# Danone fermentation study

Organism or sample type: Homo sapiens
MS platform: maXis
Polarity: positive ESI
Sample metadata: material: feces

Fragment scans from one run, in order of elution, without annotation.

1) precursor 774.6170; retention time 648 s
75.042	8
115.086	7
117.089	7
132.987	8
145.093	12
225.040	11
226.932	8
231.102	13
244.167	10
300.963	8
321.310	9
331.143	8
337.094	10
350.250	10
409.407	9
430.523	11
430.902	9
458.993	9
572.063	8
697.479	13
706.569	9
706.632	100
707.630	46
708.634	13
725.479	8
725.860	16
770.571	12
770.615	13
771.050	8
771.120	12
771.265	10
771.469	14
771.518	8
771.595	10
772.507	22
772.770	9

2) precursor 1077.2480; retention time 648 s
87.044	10
101.096	4
117.090	5
203.116	3
215.142	3
230.142	3
642.478	4
802.845	3
815.523	3
816.649	4
831.059	3
849.028	3
881.572	8
970.690	3
998.169	4
1031.579	3
1047.520	3
1048.235	3
1048.757	3
1050.213	4
1052.732	4
1052.817	3
1053.122	4
1065.695	3
1073.243	18
1073.645	3
1073.756	26
1074.263	21
1074.755	14
1074.827	5
1075.252	6
1075.445	4
1075.545	4
1075.614	5
1075.726	100
1077.246	75

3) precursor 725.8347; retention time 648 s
81.031	5
87.044	7
117.090	7
186.124	3
200.119	3
206.141	2
215.144	2
229.145	3
233.174	3
302.206	3
305.856	2
305.879	2
380.239	3
467.309	3
496.332	2
685.435	19
686.438	11
718.494	3
723.165	12
723.500	14
723.588	2
723.622	3
723.837	17
724.177	13
725.832	100

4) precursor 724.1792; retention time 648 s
81.031	13
87.045	26
117.090	12
157.104	13
157.122	11
203.128	15
215.146	27
233.173	14
247.829	15
267.850	11
273.188	12
305.875	14
316.206	13
438.799	9
525.858	13
563.383	12
621.428	9
685.437	100
686.436	47
720.526	9
720.627	9
721.508	20
722.500	12
724.190	24

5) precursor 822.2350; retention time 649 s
81.031	24
87.044	52
175.132	23
229.136	15
267.163	16
370.899	16
430.788	15
438.304	20
445.319	19
447.297	20
467.805	16
496.318	25
525.362	15
538.062	16
554.866	18
632.928	18
640.369	23
725.506	36
742.494	17
786.558	18
787.538	19
802.188	20
802.891	26
803.216	48
803.561	23
818.602	40
818.934	38
819.226	21
819.264	18
819.578	26
819.905	74
820.232	68
820.567	100

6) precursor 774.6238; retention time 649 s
87.033	6
117.090	10
165.052	6
175.135	6
184.891	6
200.948	6
230.980	6
329.242	6
337.106	11
347.192	6
365.136	12
438.303	6
465.230	6
506.949	6
539.853	6
647.585	7
665.031	8
685.443	7
699.973	10
706.565	7
706.632	100
707.529	7
707.642	36
708.637	8
709.955	7
710.073	7
725.474	7
728.605	14
757.851	6
770.610	9
771.012	9
771.514	11
771.551	9
771.624	11
772.009	10
772.599	8

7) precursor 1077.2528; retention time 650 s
81.026	4
175.035	3
226.953	4
287.182	4
342.198	3
383.191	3
389.255	3
481.297	4
538.340	3
588.400	5
621.419	3
689.954	3
795.558	4
823.569	3
854.605	3
869.604	4
976.903	3
1011.720	3
1015.371	3
1028.022	3
1029.734	4
1047.700	3
1053.219	3
1054.240	3
1063.289	3
1072.776	3
1073.275	10
1073.750	25
1074.241	11
1074.283	14
1074.784	12
1075.273	6
1075.326	6
1075.526	3
1075.722	79
1077.244	100

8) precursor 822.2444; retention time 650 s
81.031	13
87.043	22
158.130	7
203.132	6
305.880	7
342.714	6
429.279	7
446.304	6
467.820	7
477.300	7
496.839	7
497.320	7
525.376	6
615.582	6
616.578	9
650.452	6
763.860	7
785.510	7
786.554	7
802.890	10
803.219	6
803.559	10
813.331	6
818.592	11
818.880	7
819.808	7
819.859	7
819.921	26
820.237	20
820.389	6
820.571	53
822.234	100

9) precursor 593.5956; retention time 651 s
101.072	5
162.971	6
226.961	5
253.135	6
282.281	4
283.862	6
284.991	5
296.966	4
309.323	24
310.226	4
310.308	100
311.313	17
312.323	7
327.334	13
329.156	5
337.009	7
337.110	4
358.948	8
365.132	5
418.037	6
457.146	5
482.952	4
510.249	4
529.394	6
552.635	5
557.012	4
559.862	4
563.938	6
590.073	6
590.288	5
590.345	6
590.403	4
590.725	5
591.277	5
591.423	10
593.593	56

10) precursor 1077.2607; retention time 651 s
87.044	2
115.075	2
117.092	5
244.169	2
286.158	2
287.191	2
371.147	3
417.259	2
438.794	3
660.439	4
677.433	2
680.462	2
795.542	2
879.933	3
923.324	2
981.678	3
997.587	3
1009.196	2
1047.232	2
1052.181	3
1052.703	4
1053.232	7
1053.737	2
1068.343	2
1069.570	2
1073.252	8
1073.315	3
1073.769	9
1074.227	4
1074.278	11
1074.776	9
1074.958	2
1075.094	2
1075.268	13
1075.722	45
1077.246	100

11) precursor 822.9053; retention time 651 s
117.092	13
157.122	15
186.127	16
226.952	16
235.161	21
247.831	22
295.858	19
467.300	13
486.283	12
726.214	12
742.002	16
758.727	13
778.492	18
802.202	19
802.894	23
803.239	19
803.545	20
803.908	12
804.849	16
807.211	13
819.249	13
819.714	13
819.904	33
820.158	13
820.238	94
820.570	100
820.920	33
821.011	14
821.057	29
821.237	46

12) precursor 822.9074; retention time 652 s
117.091	7
145.086	7
175.134	8
186.121	8
255.157	9
306.887	7
394.248	6
409.269	11
480.335	6
500.464	6
505.899	7
588.158	6
728.498	6
750.986	6
756.594	6
786.531	10
797.550	7
802.894	8
803.222	15
803.544	13
818.898	10
819.582	10
819.896	18
820.225	23
820.559	34
820.766	9
820.912	30
821.025	9
821.059	11
821.242	15
822.901	100

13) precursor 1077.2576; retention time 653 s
117.088	5
118.094	3
157.098	4
175.128	4
187.125	5
195.096	3
200.122	4
331.213	3
337.115	4
341.230	4
382.960	4
563.293	4
586.891	3
621.409	6
664.996	3
707.603	3
737.498	4
763.493	3
783.177	3
805.546	4
852.099	4
907.618	3
955.532	4
970.672	4
995.177	3
1071.069	4
1073.262	5
1073.767	8
1074.263	16
1074.646	3
1074.764	27
1075.276	13
1075.372	4
1075.615	3
1075.724	32
1077.252	100

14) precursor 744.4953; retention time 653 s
87.043	25
88.047	30
139.070	20
189.010	16
193.115	19
203.128	20
226.961	21
229.136	18
265.182	14
315.130	15
337.109	28
348.914	14
365.142	18
475.283	19
511.303	15
566.893	19
656.309	16
676.655	18
681.853	15
701.032	15
721.695	20
725.135	26
725.178	18
725.496	72
725.818	33
726.174	19
726.491	15
726.840	18
727.486	19
729.852	15
740.608	18
741.983	37
742.495	25
742.753	18
742.853	67
744.493	100

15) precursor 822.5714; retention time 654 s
90.970	4
101.097	4
117.089	3
175.132	4
184.982	3
226.947	7
258.165	3
284.878	3
325.893	3
337.102	4
389.252	4
417.248	4
467.328	5
505.333	4
554.371	5
583.397	6
583.898	3
615.571	9
688.049	4
705.794	3
750.079	4
763.836	4
782.941	4
795.823	3
803.213	6
804.227	5
815.239	4
818.914	6
819.612	5
819.904	14
820.233	11
820.565	26
820.909	21
821.002	6
821.070	5
822.569	100

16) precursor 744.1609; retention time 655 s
87.043	23
117.094	16
200.122	12
203.125	15
325.209	7
333.922	8
334.898	8
337.096	14
365.144	11
439.486	7
585.861	7
687.471	10
709.487	10
725.491	44
725.823	23
726.169	20
726.273	8
738.187	9
740.847	11
741.202	10
741.493	18
741.565	8
741.864	9
742.016	13
742.503	34
744.161	100

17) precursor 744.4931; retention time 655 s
87.043	22
132.983	5
157.121	5
175.131	6
203.137	5
226.956	9
234.173	6
258.160	8
337.108	7
394.749	7
545.368	5
725.461	7
725.494	13
725.769	5
725.830	17
726.158	8
726.492	8
729.067	5
740.877	6
741.199	9
741.473	5
741.603	6
742.513	17
742.835	19
744.498	100

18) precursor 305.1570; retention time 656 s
80.045	4
90.978	4
91.053	7
111.118	3
113.060	4
116.969	3
173.049	3
205.086	3
212.237	9
234.995	3
235.908	3
265.171	3
288.144	4
302.841	3
303.109	5
303.136	9
305.155	100

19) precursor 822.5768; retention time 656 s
87.043	4
157.119	4
175.131	3
215.143	3
215.172	3
233.174	7
315.186	3
363.910	7
380.669	3
421.959	4
496.325	4
503.785	3
591.381	3
615.580	5
641.447	3
679.457	3
705.802	3
727.486	5
752.976	3
758.718	3
765.493	4
779.545	3
786.508	3
791.550	3
795.551	4
796.515	3
807.464	3
815.260	5
816.922	3
820.583	23
820.915	18
821.025	3
821.062	5
822.572	100

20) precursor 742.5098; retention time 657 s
87.044	57
89.062	21
117.090	37
177.126	20
200.127	30
226.120	18
226.952	34
233.174	19
465.284	17
510.330	18
604.971	23
611.414	18
638.266	19
685.377	17
700.560	19
717.653	21
725.151	18
725.502	18
725.825	20
726.480	18
733.634	26
734.249	20
739.257	44
740.850	38
742.508	100

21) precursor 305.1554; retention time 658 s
90.976	7
91.052	3
100.920	3
113.061	7
114.948	3
138.907	4
140.946	4
161.012	3
177.049	2
212.235	9
213.246	3
238.146	6
299.154	6
303.152	4
305.155	100

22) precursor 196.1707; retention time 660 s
85.064	13
99.065	2
111.115	4
120.931	4
155.139	15
156.142	5
177.098	4
196.170	100

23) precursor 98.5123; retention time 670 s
77.998	8
80.965	3
86.011	5
87.004	100
87.106	3
88.007	6
90.944	7
96.008	50
97.010	25

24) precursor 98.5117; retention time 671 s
80.973	6
82.998	5
86.007	4
87.004	81
87.092	4
88.002	5
90.916	3
90.948	10
95.011	8
95.971	4
96.009	100
97.010	27

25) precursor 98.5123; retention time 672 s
77.999	5
87.004	82
88.004	13
89.962	4
90.007	5
90.949	8
95.013	6
96.010	100
97.011	16

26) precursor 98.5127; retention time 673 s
77.995	4
78.996	5
80.974	2
86.004	3
86.906	2
86.936	2
87.005	100
88.007	5
90.923	3
90.944	5
95.015	6
96.010	68
97.010	10

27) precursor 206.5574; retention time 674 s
95.046	14
105.032	100
124.089	8
141.962	8
149.095	7
150.989	17
153.920	16
165.115	37
168.996	7
170.912	8
176.009	7
177.002	12
180.936	9
183.974	8
184.929	22
187.096	7
188.926	18
189.153	9
193.931	8
194.058	9
195.045	8
195.124	9
196.929	10
201.932	19

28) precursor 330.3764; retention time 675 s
105.031	14
124.075	3
149.058	100
150.063	7
151.102	3
162.872	4
190.871	5
191.941	3
207.253	4
208.888	3
218.874	3
224.837	3
226.890	8
236.881	3
250.882	14
256.889	3
268.890	31
271.888	5
273.889	4
282.887	10
283.898	5
284.886	5
285.901	3
286.913	5
289.871	3
294.895	3
296.884	3
297.872	4
299.870	3
304.802	3
304.861	5
305.904	6
306.196	6
306.850	3
307.895	7
326.370	6

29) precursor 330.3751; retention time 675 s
83.964	3
95.084	3
105.032	14
136.924	3
149.060	100
149.111	3
172.950	3
188.928	3
200.865	3
208.884	6
211.132	3
226.897	5
228.900	3
232.113	3
238.899	4
238.933	3
243.852	3
248.903	3
264.881	3
267.882	3
268.886	20
270.932	3
275.880	3
280.893	3
281.876	3
282.885	8
283.068	3
291.898	3
294.348	4
295.888	4
300.834	4
304.348	3
305.296	4
307.359	4
309.338	3
320.906	3

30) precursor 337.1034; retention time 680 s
89.060	2
98.986	4
105.033	2
178.951	1
187.917	2
188.924	1
190.919	1
190.963	1
210.033	1
232.870	1
233.066	1
233.901	1
249.919	1
258.989	2
268.891	4
269.858	1
270.876	1
279.899	3
285.894	1
286.786	2
287.883	2
288.883	2
291.132	1
294.830	3
300.881	1
302.848	1
303.853	1
307.894	2
308.342	2
312.837	6
314.856	2
315.008	2
330.846	19
332.859	2
332.896	2
337.105	100
